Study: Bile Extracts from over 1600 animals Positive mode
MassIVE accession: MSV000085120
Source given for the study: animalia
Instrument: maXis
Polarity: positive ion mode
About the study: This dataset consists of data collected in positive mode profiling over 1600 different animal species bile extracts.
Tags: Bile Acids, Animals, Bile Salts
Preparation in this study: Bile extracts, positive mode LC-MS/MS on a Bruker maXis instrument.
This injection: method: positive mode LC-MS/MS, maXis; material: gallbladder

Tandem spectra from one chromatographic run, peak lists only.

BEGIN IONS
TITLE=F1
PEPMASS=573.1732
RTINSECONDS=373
573.1721 100
184.0723 56
104.1065 12
233.0755 9
381.0878 8
365.1351 5
185.0771 4
258.1125 3
124.9987 3
399.3281 3
END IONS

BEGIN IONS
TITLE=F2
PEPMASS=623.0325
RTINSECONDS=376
540.0050 100
623.0329 84
477.9921 40
558.0159 32
455.9837 25
393.9670 23
475.9934 19
413.9776 15
541.0111 11
331.9506 10
END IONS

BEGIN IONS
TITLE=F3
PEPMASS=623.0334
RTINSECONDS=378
540.0062 100
623.0342 96
477.9887 42
558.0157 36
393.9677 26
455.9847 23
476.0014 21
415.9724 18
541.0063 17
413.9742 15
END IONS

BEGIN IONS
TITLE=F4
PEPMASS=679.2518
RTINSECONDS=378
365.1335 100
337.1020 26
366.1349 20
338.1075 5
END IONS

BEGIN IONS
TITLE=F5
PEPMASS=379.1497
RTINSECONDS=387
379.1525 100
329.2410 16
301.2564 11
135.0773 9
159.1230 9
302.2488 9
123.0822 8
163.0829 8
283.2281 8
307.1422 7
END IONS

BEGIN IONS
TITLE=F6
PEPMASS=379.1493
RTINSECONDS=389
379.1477 100
243.1002 14
377.2502 10
329.2460 7
136.0892 6
172.1057 6
96.0838 6
203.0552 5
217.0590 5
119.0881 5
END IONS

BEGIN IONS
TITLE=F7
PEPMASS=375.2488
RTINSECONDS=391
355.2623 100
375.2449 69
356.2675 41
254.2012 32
227.1764 32
185.1284 29
145.0981 29
239.1750 27
105.0673 24
213.1643 23
END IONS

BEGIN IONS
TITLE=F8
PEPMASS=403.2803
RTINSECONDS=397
403.2794 100
105.0328 9
184.0761 8
337.1097 8
133.1032 8
401.2622 7
163.1156 7
119.0811 5
293.1763 5
253.1583 5
END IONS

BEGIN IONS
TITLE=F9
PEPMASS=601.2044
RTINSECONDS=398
601.2075 100
233.0776 44
381.0966 41
341.3025 30
217.0286 24
199.0191 15
479.1648 14
234.0801 9
382.1016 8
365.1356 7
END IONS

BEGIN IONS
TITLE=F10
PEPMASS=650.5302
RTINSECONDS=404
322.2702 100
351.2464 31
323.2720 26
321.2358 8
365.1362 6
352.2520 6
184.0645 4
322.1812 3
END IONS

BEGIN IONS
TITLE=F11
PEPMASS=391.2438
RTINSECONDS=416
391.2429 100
349.1965 28
350.1984 7
349.1117 2
149.0256 1
105.0676 1
351.1881 1
END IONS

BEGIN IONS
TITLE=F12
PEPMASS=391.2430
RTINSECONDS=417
391.2424 100
349.1952 35
350.1997 7
349.1188 2
149.0164 2
147.1210 1
213.1609 1
END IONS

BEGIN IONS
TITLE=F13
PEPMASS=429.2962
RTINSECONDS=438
427.2729 100
107.0847 86
123.1012 75
105.0588 70
366.3055 65
165.0860 62
147.1169 60
109.0992 59
241.1869 53
356.2472 52
END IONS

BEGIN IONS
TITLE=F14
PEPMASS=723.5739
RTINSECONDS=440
379.2796 100
367.2800 49
380.2845 26
365.1324 16
368.2805 9
366.1367 5
381.2841 4
END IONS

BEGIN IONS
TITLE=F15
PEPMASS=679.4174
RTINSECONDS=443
679.4159 100
325.2115 8
184.0735 6
677.3885 4
351.2238 4
337.0912 3
375.2267 3
365.1357 2
353.2569 2
376.2283 2
END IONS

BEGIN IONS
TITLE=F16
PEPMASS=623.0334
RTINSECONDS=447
540.0058 100
623.0360 85
477.9934 37
558.0107 35
475.9952 28
393.9652 25
455.9850 23
413.9810 21
331.9526 15
415.9698 14
END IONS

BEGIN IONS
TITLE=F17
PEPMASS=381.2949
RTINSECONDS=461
381.2908 100
161.1331 11
135.1037 10
341.2411 8
379.2710 8
290.2144 7
359.2442 6
121.1016 5
110.1002 5
123.1170 5
END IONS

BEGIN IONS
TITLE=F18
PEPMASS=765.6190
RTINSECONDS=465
407.3108 100
381.2951 32
408.3139 26
382.3003 6
379.2806 6
409.3195 4
END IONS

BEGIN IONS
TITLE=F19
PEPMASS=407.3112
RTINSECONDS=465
407.3136 100
184.0719 14
185.0725 5
147.1134 5
360.3210 5
282.2301 5
405.2684 4
264.2812 4
98.9854 4
367.2672 4
END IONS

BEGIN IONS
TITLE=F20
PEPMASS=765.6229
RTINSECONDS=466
407.3116 100
381.2971 36
408.3120 21
379.2800 13
382.2990 10
355.2597 5
409.3128 5
482.3729 4
380.2824 3
END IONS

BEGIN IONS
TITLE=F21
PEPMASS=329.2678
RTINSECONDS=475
184.0719 100
264.2669 61
265.2721 12
228.2339 4
185.0732 4
124.9970 4
104.0999 4
END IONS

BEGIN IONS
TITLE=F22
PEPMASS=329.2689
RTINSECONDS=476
184.0723 100
264.2684 56
185.0802 12
265.2733 12
124.9971 6
208.2081 3
END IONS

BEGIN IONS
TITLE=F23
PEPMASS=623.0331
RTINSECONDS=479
540.0045 100
623.0286 89
477.9893 40
558.0159 34
475.9933 22
455.9859 21
393.9707 20
413.9806 12
621.4106 10
478.9895 8
END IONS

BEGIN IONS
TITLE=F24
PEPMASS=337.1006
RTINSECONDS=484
184.0714 100
264.2640 59
124.9981 30
256.2629 12
185.0821 8
264.2150 7
265.2822 7
97.0634 6
95.0509 6
124.9769 5
END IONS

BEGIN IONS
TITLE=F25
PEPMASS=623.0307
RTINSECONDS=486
540.0077 100
623.0307 89
477.9853 42
393.9731 34
558.0172 33
455.9839 27
475.9946 24
620.0983 19
413.9758 17
415.9719 17
END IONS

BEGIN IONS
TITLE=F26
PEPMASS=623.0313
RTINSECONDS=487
540.0051 100
623.0359 82
477.9871 44
393.9691 28
415.9716 23
476.0031 23
455.9881 22
558.0125 21
541.0151 17
413.9733 15
END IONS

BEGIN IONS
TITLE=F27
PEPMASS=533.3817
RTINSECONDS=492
533.3784 100
531.3713 12
193.0926 10
195.0989 8
184.8927 6
279.1891 6
162.1413 6
339.2865 6
317.2371 5
303.2309 5
END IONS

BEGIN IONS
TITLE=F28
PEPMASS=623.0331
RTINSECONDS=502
540.0054 100
623.0313 86
477.9873 42
558.0162 35
393.9690 25
475.9985 22
413.9753 16
455.9873 16
415.9737 15
541.0107 13
END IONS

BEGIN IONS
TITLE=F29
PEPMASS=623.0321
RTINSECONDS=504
540.0074 100
623.0309 85
558.0178 41
477.9858 35
393.9669 25
475.9885 23
455.9910 17
415.9709 15
331.9509 13
351.9541 11
END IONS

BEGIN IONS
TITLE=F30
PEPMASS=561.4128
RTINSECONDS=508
561.4104 100
223.1340 14
279.1523 14
339.2861 10
357.2645 5
158.9656 4
559.3708 4
189.0681 4
257.1838 4
559.4059 4
END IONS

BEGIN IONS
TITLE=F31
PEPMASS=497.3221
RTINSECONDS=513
497.3264 100
453.2601 18
158.9634 14
494.5598 10
226.9478 7
453.2203 6
184.0710 4
301.1421 3
215.1146 3
226.8774 3
END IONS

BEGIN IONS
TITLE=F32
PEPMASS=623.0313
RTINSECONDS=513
540.0052 100
623.0327 86
477.9863 58
558.0143 39
475.9875 31
393.9721 28
413.9722 16
455.9724 15
290.9307 15
541.0076 13
END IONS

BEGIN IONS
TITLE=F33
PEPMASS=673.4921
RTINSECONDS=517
184.0719 100
673.4969 35
200.9506 9
185.0750 7
355.2633 7
671.4845 6
603.4651 5
335.2224 4
124.9975 4
604.4673 3
END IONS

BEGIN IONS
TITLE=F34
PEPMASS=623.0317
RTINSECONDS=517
623.0338 100
540.0065 79
558.0158 33
477.9883 28
475.9846 20
393.9684 17
331.9532 15
455.9810 13
333.9404 11
289.9427 11
END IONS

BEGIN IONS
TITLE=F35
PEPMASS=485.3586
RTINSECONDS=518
485.3570 100
219.0596 43
467.3501 11
220.0644 10
221.0729 5
441.3639 4
445.3817 4
466.4609 3
468.3593 3
157.0586 3
END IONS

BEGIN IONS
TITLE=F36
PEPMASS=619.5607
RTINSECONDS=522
540.0052 100
477.9831 54
393.9742 46
321.2769 37
558.0125 31
476.0048 27
455.9850 26
331.9590 17
475.9654 17
541.0159 15
END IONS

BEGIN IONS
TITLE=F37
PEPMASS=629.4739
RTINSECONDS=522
629.4742 100
627.4551 91
158.9622 12
291.1951 12
375.2455 11
226.9506 10
291.1724 9
311.2379 8
200.9553 6
292.1927 6
END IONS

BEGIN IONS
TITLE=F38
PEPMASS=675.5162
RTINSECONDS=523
184.0729 100
675.5126 82
348.2925 78
347.2906 69
673.5031 52
200.9498 15
349.2983 13
337.2277 13
185.0771 8
335.2213 7
END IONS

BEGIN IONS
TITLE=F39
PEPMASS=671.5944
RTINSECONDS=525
347.2897 100
348.2905 28
184.0741 13
335.1972 5
349.0619 4
349.2987 4
391.2534 3
END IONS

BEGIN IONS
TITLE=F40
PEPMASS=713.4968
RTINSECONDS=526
713.4978 100
377.2278 18
671.4547 7
433.2599 6
672.4536 5
378.2331 4
429.3679 2
184.0789 2
673.4277 2
335.1901 2
END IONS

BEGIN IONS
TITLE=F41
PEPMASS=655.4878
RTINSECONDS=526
655.4807 100
653.4874 59
319.2289 16
200.9461 12
453.2549 8
190.9198 8
652.4733 8
653.4024 8
521.2433 7
375.2469 6
END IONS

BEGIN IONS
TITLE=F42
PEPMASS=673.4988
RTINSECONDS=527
347.2925 100
184.0728 70
673.5003 62
671.4864 26
348.2876 19
349.0597 17
200.9531 11
277.1798 6
605.4446 6
670.5043 5
END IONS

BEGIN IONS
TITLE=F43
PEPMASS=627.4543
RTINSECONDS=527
627.4540 100
158.9598 12
291.1882 10
216.9290 10
226.9314 8
624.0277 7
373.2294 7
317.2025 7
107.0851 6
145.1036 6
END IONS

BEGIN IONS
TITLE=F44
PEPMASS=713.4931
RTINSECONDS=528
713.4961 100
377.2303 24
711.4864 13
433.2573 11
378.2118 8
360.3131 7
530.4848 7
711.5482 7
200.9480 7
528.4794 6
END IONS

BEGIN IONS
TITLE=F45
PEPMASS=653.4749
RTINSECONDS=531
653.4726 100
317.2096 21
651.4586 12
651.5027 12
373.2248 9
651.4177 6
650.4824 6
226.9507 5
174.9515 4
521.2462 4
END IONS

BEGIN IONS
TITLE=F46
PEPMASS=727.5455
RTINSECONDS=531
727.5427 100
389.2652 18
657.4442 16
725.5381 8
685.4451 8
184.0744 7
320.8604 7
725.4715 6
184.8870 6
521.2415 5
END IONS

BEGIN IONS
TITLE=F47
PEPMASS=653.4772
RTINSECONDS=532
653.4732 100
317.1940 16
651.5068 9
373.2254 7
651.4583 7
650.5150 6
252.8742 5
244.9756 5
141.1241 3
521.2234 3
END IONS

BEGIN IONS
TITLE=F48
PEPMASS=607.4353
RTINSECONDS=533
200.9498 100
607.4357 67
605.4764 52
605.4288 28
604.4537 19
336.9272 16
349.2350 11
605.3809 8
216.9231 8
337.2533 7
END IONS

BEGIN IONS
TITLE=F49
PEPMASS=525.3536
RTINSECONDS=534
525.3525 100
522.5970 66
523.5983 46
184.8822 11
522.4048 11
252.8768 11
523.3797 8
252.9642 7
298.3509 6
403.3192 5
END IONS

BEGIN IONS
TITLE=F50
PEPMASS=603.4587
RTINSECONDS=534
603.4555 100
291.1832 10
532.4748 8
601.4699 8
319.2179 7
533.4741 6
200.9481 4
226.9477 4
465.2327 3
134.9994 3
END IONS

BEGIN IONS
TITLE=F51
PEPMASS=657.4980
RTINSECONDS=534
657.5065 100
655.4952 35
321.2415 17
453.2628 14
654.4681 12
454.2589 7
521.2416 7
532.4565 6
200.9546 6
337.2749 6
END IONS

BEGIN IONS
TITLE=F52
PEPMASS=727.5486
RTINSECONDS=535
727.5486 100
657.4979 24
658.5007 12
389.2610 12
725.5226 9
184.0722 9
659.4970 7
658.4267 7
685.4355 6
216.9240 6
END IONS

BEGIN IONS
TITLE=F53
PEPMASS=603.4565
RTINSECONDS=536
603.4565 100
291.1877 16
532.4651 11
533.4690 8
319.2224 8
200.9510 8
347.1912 7
601.5243 7
285.2355 4
291.1546 4
END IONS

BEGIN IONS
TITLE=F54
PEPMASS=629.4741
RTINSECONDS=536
629.4755 100
627.4657 10
319.2199 7
291.1920 4
375.2440 4
158.9642 3
292.1902 3
226.9511 3
372.2040 2
291.1344 2
END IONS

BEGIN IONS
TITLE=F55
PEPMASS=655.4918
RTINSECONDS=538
655.4920 100
319.2253 21
653.4716 21
375.2568 6
584.4194 6
321.2307 6
320.2229 6
317.1965 5
453.2414 5
652.4759 4
END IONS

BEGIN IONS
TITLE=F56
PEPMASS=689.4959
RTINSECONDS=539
689.5017 100
377.2268 33
184.0680 21
687.5225 20
433.2544 13
631.4901 12
335.1865 8
647.4482 8
378.2360 8
687.4295 7
END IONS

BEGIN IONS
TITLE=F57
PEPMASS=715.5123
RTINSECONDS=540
715.5101 100
377.2271 15
673.4606 8
433.2581 6
378.2252 3
713.5015 3
674.4644 3
335.1744 2
657.5008 2
429.3642 1
END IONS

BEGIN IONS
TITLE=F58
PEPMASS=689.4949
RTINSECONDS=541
689.4980 100
184.0719 50
377.2198 21
687.4940 18
648.4518 17
226.9569 15
686.5082 13
433.2544 12
647.4548 9
313.2653 9
END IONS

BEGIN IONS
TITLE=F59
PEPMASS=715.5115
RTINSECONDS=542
715.5097 100
377.2271 37
378.2356 9
433.2508 9
673.4619 7
713.5017 5
583.4213 5
655.4711 4
674.4781 4
335.1842 4
END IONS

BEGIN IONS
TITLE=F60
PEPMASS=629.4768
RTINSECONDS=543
629.4749 100
317.2010 8
313.2606 5
373.2267 5
319.2242 4
291.1730 3
627.4468 3
311.2563 2
401.2429 2
348.2246 2
END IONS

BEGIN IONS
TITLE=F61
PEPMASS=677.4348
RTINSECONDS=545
609.4524 100
610.4484 59
200.9498 55
609.3895 47
184.0676 46
675.5219 32
349.3028 25
610.3877 13
609.3392 13
611.4529 13
END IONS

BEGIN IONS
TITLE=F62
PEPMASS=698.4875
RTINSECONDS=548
559.4308 100
698.4832 70
560.4370 52
633.5078 37
635.4617 29
561.4456 23
634.5063 21
631.4871 18
630.4683 13
635.4012 13
END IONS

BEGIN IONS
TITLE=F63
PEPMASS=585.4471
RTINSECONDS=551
585.4445 100
583.4478 3
337.2812 2
291.1877 2
283.2177 2
583.3895 2
542.8732 1
109.0968 1
359.2522 1
311.2599 1
END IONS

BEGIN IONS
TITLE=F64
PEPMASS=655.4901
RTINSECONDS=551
655.4897 100
585.4462 70
317.2022 22
586.4519 21
319.2268 14
373.2321 10
587.4505 9
653.4781 8
377.2723 8
321.2387 7
END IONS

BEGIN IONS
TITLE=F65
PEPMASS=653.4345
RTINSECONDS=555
585.4418 100
586.4449 47
319.2217 17
317.2022 14
375.2480 12
653.4328 11
587.4449 9
337.2779 7
587.4781 7
343.2040 6
END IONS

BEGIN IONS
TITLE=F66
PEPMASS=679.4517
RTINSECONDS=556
611.4586 100
612.4700 41
613.4652 15
677.5515 7
611.2616 4
612.3380 3
609.3823 3
323.1962 3
END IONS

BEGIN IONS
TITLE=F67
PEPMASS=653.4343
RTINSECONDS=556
585.4443 100
586.4511 53
319.2234 21
375.2441 14
339.2881 11
585.3503 9
321.2415 8
651.4412 6
587.4672 6
651.4824 6
END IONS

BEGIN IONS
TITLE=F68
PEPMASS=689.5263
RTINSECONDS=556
689.5168 100
687.4922 92
248.2018 28
351.2562 20
686.5076 15
352.2466 14
686.4489 12
623.4739 11
687.3840 11
351.2210 10
END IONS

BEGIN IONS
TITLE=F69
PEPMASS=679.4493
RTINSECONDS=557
611.4611 100
612.4665 41
613.4689 11
611.3402 6
323.1947 5
611.2848 4
677.5209 4
313.2668 3
END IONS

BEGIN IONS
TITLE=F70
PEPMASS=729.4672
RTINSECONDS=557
661.4763 100
662.4786 53
727.5095 27
663.4951 12
661.3628 9
659.5120 7
685.4354 5
658.5117 5
727.6585 4
664.4815 4
END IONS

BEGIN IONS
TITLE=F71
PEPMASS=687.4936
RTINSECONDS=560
687.4941 100
685.4763 4
351.2319 3
248.1920 3
685.5419 3
684.5337 2
684.5043 2
322.0954 1
670.4736 1
685.3555 1
END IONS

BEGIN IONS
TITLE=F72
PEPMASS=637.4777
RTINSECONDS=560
637.4805 100
635.4910 6
635.4592 6
311.2533 3
634.5048 2
337.2425 2
360.2579 2
357.2481 2
301.1641 2
635.3990 2
END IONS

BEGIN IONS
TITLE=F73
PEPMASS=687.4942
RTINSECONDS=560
687.4926 100
685.5174 6
685.4700 5
684.5206 4
685.4159 4
407.2581 3
337.2734 3
351.2303 2
352.2428 2
286.1818 1
END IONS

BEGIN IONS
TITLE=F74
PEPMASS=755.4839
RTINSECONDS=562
687.4972 100
688.5014 58
689.5096 19
184.0720 10
688.3622 7
337.2740 7
407.2598 5
351.2354 5
654.4310 3
687.2186 3
END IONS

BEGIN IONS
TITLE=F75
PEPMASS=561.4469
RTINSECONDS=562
561.4509 100
499.3409 5
559.4406 5
559.5228 4
499.3804 4
293.1299 3
559.3986 3
212.1054 3
END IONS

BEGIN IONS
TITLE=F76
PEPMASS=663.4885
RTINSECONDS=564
663.4863 100
661.5291 35
661.4860 30
660.5184 12
311.2430 11
661.3706 6
337.2806 5
322.2526 5
377.2584 5
215.1902 5
END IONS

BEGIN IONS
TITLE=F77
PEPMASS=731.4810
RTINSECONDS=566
663.4915 100
664.4999 52
663.3681 11
665.5072 11
561.4506 7
662.5067 7
303.1105 7
664.3958 6
731.4770 6
408.8372 6
END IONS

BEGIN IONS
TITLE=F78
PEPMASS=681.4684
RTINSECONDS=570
613.4805 100
614.4819 48
615.4866 10
613.3270 9
678.5265 7
373.2321 5
255.1366 4
612.4381 4
297.1687 4
172.0318 4
END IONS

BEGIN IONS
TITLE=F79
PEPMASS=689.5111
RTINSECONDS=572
689.5160 100
687.4562 12
353.2423 7
337.2559 6
359.2492 6
686.5550 6
409.2306 5
410.2788 5
687.5490 4
387.2732 4
END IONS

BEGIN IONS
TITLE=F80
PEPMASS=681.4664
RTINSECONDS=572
613.4774 100
614.4785 49
615.4817 11
613.3326 8
678.5060 5
325.2079 5
366.1342 4
679.4994 4
END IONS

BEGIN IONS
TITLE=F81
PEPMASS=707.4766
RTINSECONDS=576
639.4936 100
640.4942 53
641.4835 11
640.4479 10
639.3587 7
640.3847 6
365.1156 6
651.4650 5
302.2133 5
END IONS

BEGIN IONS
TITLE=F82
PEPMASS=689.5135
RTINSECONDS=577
689.5140 100
686.5540 6
687.5678 3
248.2052 3
195.1167 2
215.1853 2
159.1188 2
687.5124 2
124.0688 2
141.1337 2
END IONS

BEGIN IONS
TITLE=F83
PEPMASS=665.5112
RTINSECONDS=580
665.5043 100
663.4952 67
601.4771 12
351.2316 10
339.2910 8
314.2586 7
269.2125 7
98.1050 7
311.2921 7
311.2200 6
END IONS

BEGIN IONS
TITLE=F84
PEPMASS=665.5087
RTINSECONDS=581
665.5127 100
663.4901 45
339.2846 15
311.2330 8
663.3748 7
338.2711 7
313.2646 6
313.2338 6
601.4671 6
131.0777 5
END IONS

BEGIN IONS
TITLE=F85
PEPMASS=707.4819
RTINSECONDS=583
639.4919 100
640.5019 45
641.4933 13
184.0688 3
705.5731 3
END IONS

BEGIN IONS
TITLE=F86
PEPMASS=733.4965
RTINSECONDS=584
665.5103 100
666.5152 50
664.5076 15
665.4103 12
663.4994 11
666.4194 10
667.5158 5
731.5205 5
351.2187 5
309.2044 5
END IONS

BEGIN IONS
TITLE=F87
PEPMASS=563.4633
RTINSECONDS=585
563.4631 100
563.3724 12
END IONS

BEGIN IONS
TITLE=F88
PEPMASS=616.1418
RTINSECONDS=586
616.1375 100
613.4782 50
239.0974 21
614.4724 18
614.3865 15
614.4329 14
300.0590 13
313.2727 11
373.3116 10
241.1097 10
END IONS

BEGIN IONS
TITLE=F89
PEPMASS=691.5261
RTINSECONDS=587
691.5248 100
689.4933 10
689.4426 10
351.2131 4
687.4296 4
352.2390 3
END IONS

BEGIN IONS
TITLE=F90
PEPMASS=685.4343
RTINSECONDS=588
685.4343 100
615.4915 1
END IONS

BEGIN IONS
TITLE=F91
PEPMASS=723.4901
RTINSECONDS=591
685.4353 100
551.3288 38
495.2578 33
686.4243 22
663.4512 17
607.3882 17
552.3304 14
496.2635 10
608.4019 8
439.2022 5
END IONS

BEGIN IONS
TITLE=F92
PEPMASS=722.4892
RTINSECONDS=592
495.2623 100
685.4340 87
551.3293 69
607.3803 47
496.2617 41
663.4648 22
608.3952 21
552.3066 19
664.4673 16
439.1847 15
END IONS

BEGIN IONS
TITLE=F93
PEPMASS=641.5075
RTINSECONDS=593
641.5138 100
313.2355 4
END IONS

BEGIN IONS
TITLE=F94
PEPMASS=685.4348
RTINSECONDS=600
685.4307 100
615.4956 28
616.4980 17
615.4094 9
END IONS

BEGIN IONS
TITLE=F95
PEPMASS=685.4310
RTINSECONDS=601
685.4351 100
615.4979 52
616.4962 27
683.5353 10
212.1470 7
405.3010 7
615.4167 6
334.3316 5
144.0851 5
END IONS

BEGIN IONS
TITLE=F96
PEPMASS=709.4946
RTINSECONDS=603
641.5135 100
642.5065 36
643.5137 13
339.2908 7
642.3981 5
641.2958 4
END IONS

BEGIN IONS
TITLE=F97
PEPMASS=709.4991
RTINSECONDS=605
641.5133 100
642.5133 42
641.4182 11
643.4863 8
339.2900 6
365.1320 6
552.3353 4
623.4719 4
641.3502 4
339.2542 4
END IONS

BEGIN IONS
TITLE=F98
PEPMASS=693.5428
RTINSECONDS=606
693.5413 100
691.5305 23
629.4869 9
690.5154 9
341.3089 7
351.1889 6
351.2275 6
690.5618 5
END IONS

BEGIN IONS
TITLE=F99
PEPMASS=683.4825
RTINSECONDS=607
615.4910 100
616.5062 55
617.5081 15
615.3887 13
618.4748 8
295.3332 6
613.5077 6
681.4234 6
288.9647 6
680.4512 5
END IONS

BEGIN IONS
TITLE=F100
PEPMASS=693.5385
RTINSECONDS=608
693.5423 100
691.5239 33
629.5137 27
691.4587 12
361.2620 7
465.3363 6
690.5446 6
366.1255 5
END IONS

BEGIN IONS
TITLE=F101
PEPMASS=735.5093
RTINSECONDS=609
667.5287 100
668.5278 48
603.5073 10
733.5461 6
95.0885 6
669.4621 6
669.5618 6
670.5452 6
121.0973 5
668.4208 5
END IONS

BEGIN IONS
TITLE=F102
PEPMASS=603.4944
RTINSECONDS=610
603.4872 100
209.0767 21
600.5399 19
109.0842 18
163.1449 17
137.0788 16
END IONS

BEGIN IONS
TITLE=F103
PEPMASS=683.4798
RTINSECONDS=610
615.4871 100
616.4946 60
615.4138 22
617.4834 15
617.5129 14
683.4803 13
618.5171 8
497.3328 7
613.4755 6
681.5149 6
END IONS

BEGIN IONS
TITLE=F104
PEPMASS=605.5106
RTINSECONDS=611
605.5069 100
603.4903 10
299.2531 4
313.2519 2
602.5399 2
603.4324 2
603.7932 2
END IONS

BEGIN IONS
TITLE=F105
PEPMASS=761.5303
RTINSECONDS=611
693.5398 100
694.5468 49
695.5508 15
759.5823 8
691.5157 7
693.4130 6
629.5145 6
692.5406 4
184.0774 4
422.3137 4
END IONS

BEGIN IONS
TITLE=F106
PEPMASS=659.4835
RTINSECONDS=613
591.4924 100
592.4960 46
591.4080 22
593.5026 6
589.4882 5
656.5016 5
590.4927 5
657.4799 4
346.2538 4
302.2138 4
END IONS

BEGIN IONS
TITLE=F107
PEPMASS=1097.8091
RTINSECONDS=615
1097.8179 100
310.2625 5
225.0515 5
END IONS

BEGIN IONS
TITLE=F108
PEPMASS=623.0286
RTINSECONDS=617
540.0091 100
623.0255 68
558.0136 39
477.9840 35
393.9724 27
415.9682 19
455.9857 17
539.9346 14
413.9696 13
476.0074 13
END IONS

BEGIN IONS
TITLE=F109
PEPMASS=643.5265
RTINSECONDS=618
643.5174 100
643.4332 12
643.3591 7
END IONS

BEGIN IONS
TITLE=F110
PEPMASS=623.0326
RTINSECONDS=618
540.0085 100
623.0267 74
477.9880 41
558.0215 33
415.9736 24
475.9947 24
393.9735 23
455.9968 19
455.9564 17
331.9505 17
END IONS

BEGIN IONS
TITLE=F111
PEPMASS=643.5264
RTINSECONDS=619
643.5261 100
641.4983 3
193.0828 2
END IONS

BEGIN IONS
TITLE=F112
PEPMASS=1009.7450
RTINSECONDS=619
1009.7461 100
396.1051 5
END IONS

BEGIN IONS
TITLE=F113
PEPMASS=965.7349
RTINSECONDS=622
965.7335 100
309.2771 6
366.1408 5
711.5361 5
END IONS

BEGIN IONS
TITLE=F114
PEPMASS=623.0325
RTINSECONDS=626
540.0060 100
623.0295 80
477.9881 49
339.2877 33
558.0176 27
415.9688 26
393.9633 22
476.0047 19
413.9736 19
539.9401 18
END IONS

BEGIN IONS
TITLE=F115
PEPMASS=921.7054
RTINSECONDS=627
921.7054 100
301.1434 5
918.7186 4
END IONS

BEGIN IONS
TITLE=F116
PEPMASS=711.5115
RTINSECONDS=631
643.5273 100
644.5242 46
645.5324 13
645.4913 8
643.3980 6
646.4817 4
303.2298 4
109.1046 4
709.5486 3
429.0897 3
END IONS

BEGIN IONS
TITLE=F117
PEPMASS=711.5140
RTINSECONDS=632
643.5197 100
644.5319 38
645.5275 10
327.2363 4
END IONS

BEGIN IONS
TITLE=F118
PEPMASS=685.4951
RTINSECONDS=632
617.5087 100
618.5094 48
617.4147 10
619.5226 10
617.3312 5
617.2822 4
313.2770 4
618.3979 4
616.4711 3
329.1988 3
END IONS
